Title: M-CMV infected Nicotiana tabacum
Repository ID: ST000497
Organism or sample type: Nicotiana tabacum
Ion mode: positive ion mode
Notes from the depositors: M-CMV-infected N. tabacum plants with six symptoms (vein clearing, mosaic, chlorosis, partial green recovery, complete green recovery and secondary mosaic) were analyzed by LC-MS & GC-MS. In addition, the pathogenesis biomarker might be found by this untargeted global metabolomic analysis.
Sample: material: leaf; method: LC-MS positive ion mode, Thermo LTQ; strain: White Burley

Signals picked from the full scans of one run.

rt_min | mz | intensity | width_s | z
2.88 | 361.2 | 1.4e4 | 3 | -
2.88 | 438.4 | 1.3e4 | 2 | -
2.88 | 782.4 | 1.2e4 | 3 | -
2.88 | 355.4 | 1.4e4 | 2 | -
2.89 | 286.3 | 2.0e4 | 3 | -
2.89 | 238.2 | 1.7e4 | 2 | -
2.89 | 373.3 | 1.2e4 | 3 | -
2.89 | 522.8 | 1.1e4 | 3 | -
2.90 | 222.1 | 5.1e4 | 2 | -
2.90 | 209.2 | 3.7e4 | 2 | -
2.90 | 178.1 | 3.5e4 | 2 | -
2.90 | 227.2 | 1.7e4 | 4 | -
2.90 | 434.1 | 1.4e4 | 8 | -
2.90 | 402.3 | 1.2e4 | 3 | -
2.91 | 700.2 | 5.6e4 | 2 | 1
2.91 | 705.4 | 4.5e4 | 2 | 1
2.91 | 317.2 | 4.3e4 | 2 | -
2.91 | 392.1 | 2.0e4 | 15 | -
2.91 | 326.2 | 1.5e4 | 2 | -
2.91 | 179.2 | 1.4e4 | 12 | -
2.91 | 314.3 | 1.1e4 | 5 | -
2.92 | 506.2 | 2.0e4 | 5 | -
2.92 | 281.2 | 1.4e4 | 8 | -
2.92 | 276.2 | 1.1e4 | 3 | -
2.93 | 440.3 | 2.0e4 | 2 | -
2.93 | 579.3 | 1.8e4 | 2 | -
2.93 | 270.3 | 1.4e4 | 8 | -
2.93 | 240.2 | 1.9e4 | 2 | -
2.93 | 215.2 | 1.6e4 | 5 | -
2.93 | 338.3 | 1.1e4 | 9 | -
2.94 | 445.3 | 4.8e4 | 2 | 1
2.94 | 423.3 | 3.6e4 | 3 | 1
2.95 | 404.1 | 3.8e4 | 2 | 1
2.95 | 309.2 | 1.6e4 | 6 | -
2.95 | 347.5 | 1.6e4 | 11 | -
2.95 | 462.3 | 1.2e4 | 18 | -
2.96 | 360.2 | 2.7e4 | 2 | -
2.96 | 295.3 | 1.9e4 | 3 | -
2.96 | 213.1 | 1.5e4 | 6 | -
2.96 | 251.3 | 1.1e4 | 3 | -
2.96 | 216.1 | 2.4e4 | 3 | -
2.96 | 359.4 | 2.0e4 | 2 | -
2.96 | 461.5 | 1.1e4 | 3 | -
2.97 | 399.4 | 5.0e4 | 2 | 1
2.97 | 214.2 | 4.6e4 | 2 | -
2.97 | 530.2 | 1.2e4 | 4 | -
2.97 | 586.1 | 1.1e4 | 3 | -
2.97 | 340.4 | 1.1e4 | 6 | -
2.97 | 460.3 | 1.1e4 | 4 | -
2.98 | 521.9 | 5.5e4 | 2 | 1
2.98 | 523.8 | 5.0e4 | 3 | 1
2.98 | 490.3 | 3.7e4 | 2 | -
2.98 | 274.3 | 2.2e4 | 4 | -
2.98 | 590.1 | 1.7e4 | 2 | -
2.98 | 574.0 | 1.7e4 | 2 | -
2.98 | 629.2 | 1.6e4 | 2 | -
2.98 | 283.3 | 1.5e4 | 2 | -
2.98 | 612.2 | 1.4e4 | 2 | 1
2.98 | 345.3 | 1.4e4 | 2 | -
2.98 | 373.4 | 1.2e4 | 4 | -
2.98 | 787.8 | 1.2e4 | 2 | -
2.98 | 578.1 | 1.2e4 | 6 | -
2.98 | 785.0 | 1.1e4 | 3 | 1
2.98 | 653.9 | 1.1e4 | 2 | -
2.98 | 316.9 | 2.7e4 | 2 | -
2.98 | 275.4 | 2.2e4 | 3 | -
2.98 | 316.3 | 1.7e4 | 2 | -
2.98 | 276.4 | 1.7e4 | 2 | -
2.98 | 635.9 | 1.6e4 | 2 | -
2.98 | 521.2 | 1.6e4 | 2 | -
2.98 | 627.0 | 1.5e4 | 2 | 1
2.98 | 426.2 | 1.4e4 | 4 | 1
2.98 | 504.2 | 1.3e4 | 3 | -
2.98 | 510.5 | 1.3e4 | 2 | -
2.98 | 789.9 | 1.2e4 | 2 | -
2.98 | 317.9 | 1.2e4 | 2 | -
2.99 | 374.3 | 6.0e4 | 2 | -
2.99 | 238.3 | 2.0e4 | 3 | -
2.99 | 319.0 | 1.9e4 | 2 | -
2.99 | 573.7 | 1.4e4 | 3 | -
2.99 | 580.2 | 1.3e4 | 3 | 1
2.99 | 315.3 | 1.2e4 | 3 | -
2.99 | 277.4 | 1.2e4 | 3 | -
2.99 | 613.7 | 1.1e4 | 4 | -
2.99 | 369.4 | 1.1e4 | 4 | -
3.00 | 231.2 | 3.0e4 | 2 | -
3.00 | 375.2 | 2.7e4 | 5 | -
3.00 | 376.1 | 1.6e4 | 3 | -
3.00 | 390.3 | 1.5e4 | 3 | -
3.00 | 596.4 | 1.1e4 | 2 | -
3.01 | 389.2 | 2.5e4 | 3 | -
3.01 | 346.2 | 2.3e4 | 2 | -
3.01 | 351.3 | 1.3e4 | 3 | -
3.01 | 166.1 | 3.9e4 | 4 | -
3.01 | 263.0 | 1.5e4 | 3 | -
3.02 | 387.1 | 5.2e4 | 2 | 1
3.02 | 409.4 | 5.1e4 | 2 | 1
3.02 | 464.3 | 2.9e4 | 2 | 1
3.02 | 188.2 | 2.5e4 | 3 | -
3.02 | 91.0 | 2.2e4 | 49 | -
3.02 | 286.4 | 2.1e4 | 3 | -
3.02 | 207.2 | 1.9e4 | 3 | -
3.02 | 438.4 | 1.8e4 | 2 | 1
3.02 | 469.4 | 1.8e4 | 2 | -
3.02 | 402.1 | 1.1e4 | 4 | -
3.03 | 214.0 | 2.1e4 | 2 | -
3.03 | 220.1 | 2.0e4 | 2 | -
3.03 | 330.3 | 1.4e4 | 3 | -
3.03 | 386.4 | 1.4e4 | 5 | -
3.03 | 312.2 | 1.2e4 | 4 | -
3.04 | 142.1 | 3.8e4 | 2 | -
3.04 | 519.2 | 3.3e4 | 3 | 1
3.04 | 213.0 | 2.6e4 | 2 | -
3.04 | 415.2 | 2.2e4 | 3 | -
3.04 | 559.4 | 1.3e4 | 2 | -
3.04 | 443.4 | 3.4e4 | 2 | 1
3.04 | 454.4 | 1.8e4 | 2 | -
3.04 | 308.4 | 1.1e4 | 8 | -
3.05 | 209.2 | 4.1e4 | 3 | -
3.05 | 252.3 | 2.3e4 | 2 | -
3.05 | 405.4 | 1.9e4 | 3 | -
3.05 | 307.2 | 1.7e4 | 2 | -
3.05 | 321.2 | 1.5e4 | 4 | -
3.05 | 343.3 | 1.3e4 | 4 | -
3.05 | 260.1 | 1.2e4 | 4 | -
3.06 | 496.3 | 2.5e4 | 2 | -
3.06 | 225.2 | 1.5e4 | 8 | -
3.06 | 497.4 | 1.5e4 | 3 | -
3.06 | 116.0 | 2.9e4 | 49 | -
3.06 | 289.2 | 1.3e4 | 8 | -
3.07 | 301.3 | 3.0e4 | 14 | -
3.07 | 736.4 | 2.3e4 | 3 | -
3.07 | 324.2 | 1.4e4 | 4 | -
3.07 | 300.2 | 1.2e4 | 4 | -
3.08 | 182.1 | 5.7e4 | 3 | -
3.08 | 370.3 | 5.3e4 | 2 | -
3.08 | 138.1 | 2.4e4 | 2 | -
3.08 | 736.1 | 2.4e4 | 4 | 1
3.08 | 85.0 | 1.9e4 | 36 | -
3.08 | 768.2 | 1.8e4 | 2 | -
3.08 | 306.2 | 1.1e4 | 11 | -
3.08 | 243.3 | 1.1e4 | 4 | -
3.09 | 162.1 | 4.0e4 | 2 | -
3.09 | 375.4 | 1.4e4 | 2 | -
3.09 | 369.5 | 1.3e4 | 5 | -
3.09 | 462.7 | 1.4e4 | 4 | -
3.10 | 401.1 | 4.1e4 | 8 | 1
3.10 | 176.1 | 1.7e4 | 10 | -
3.10 | 295.9 | 1.1e4 | 5 | -
3.11 | 315.3 | 2.3e4 | 2 | -
3.11 | 284.3 | 1.1e4 | 4 | -
3.11 | 478.2 | 1.1e4 | 3 | -
3.12 | 218.0 | 4.0e4 | 2 | -
3.12 | 432.2 | 1.8e4 | 2 | -
3.12 | 295.1 | 1.2e4 | 9 | -
3.12 | 266.2 | 3.3e4 | 2 | -
3.12 | 437.3 | 2.0e4 | 2 | 1
3.13 | 418.1 | 1.6e4 | 2 | -
3.14 | 423.3 | 6.1e4 | 2 | 1
3.14 | 346.3 | 2.9e4 | 2 | -
3.14 | 94.1 | 1.7e4 | 14 | -
3.15 | 257.2 | 1.7e4 | 2 | -
3.15 | 411.5 | 1.2e4 | 3 | -
3.16 | 356.0 | 4.9e4 | 2 | 1
3.16 | 536.5 | 4.1e4 | 3 | -
3.16 | 340.3 | 2.1e4 | 2 | -
3.16 | 271.2 | 1.9e4 | 2 | -
3.16 | 361.3 | 1.5e4 | 3 | 1
3.16 | 345.3 | 1.2e4 | 2 | -
3.16 | 390.4 | 1.2e4 | 3 | -
3.17 | 432.3 | 4.2e4 | 2 | 1
3.17 | 437.4 | 2.0e4 | 2 | 1
3.17 | 260.2 | 1.5e4 | 2 | -
3.18 | 431.5 | 1.2e4 | 3 | -
3.18 | 371.3 | 2.7e4 | 2 | 1
3.18 | 366.2 | 1.4e4 | 3 | -
3.18 | 402.2 | 1.2e4 | 4 | -
3.18 | 354.3 | 1.1e4 | 3 | -
3.19 | 400.3 | 5.0e4 | 3 | -
3.19 | 193.2 | 4.6e4 | 2 | -
3.19 | 554.2 | 4.5e4 | 2 | 1
3.19 | 559.4 | 2.9e4 | 4 | -
3.19 | 405.4 | 2.2e4 | 3 | -
3.19 | 299.2 | 1.7e4 | 2 | -
3.19 | 302.3 | 1.6e4 | 4 | -
3.20 | 685.5 | 1.5e4 | 2 | -
3.21 | 687.8 | 1.5e4 | 2 | -
3.21 | 272.2 | 1.3e4 | 2 | -
3.21 | 688.4 | 4.2e4 | 2 | 1
3.21 | 347.4 | 2.2e4 | 4 | -
3.21 | 517.2 | 2.0e4 | 3 | -
3.21 | 588.3 | 1.6e4 | 2 | 1
3.21 | 262.1 | 1.5e4 | 3 | -
3.21 | 473.1 | 1.5e4 | 2 | -
3.21 | 349.3 | 1.2e4 | 2 | -
3.21 | 703.5 | 1.2e4 | 3 | -
3.22 | 139.1 | 6.0e4 | 2 | -
3.22 | 449.3 | 4.8e4 | 2 | -
3.22 | 348.3 | 2.3e4 | 2 | -
3.22 | 516.5 | 1.3e4 | 5 | -
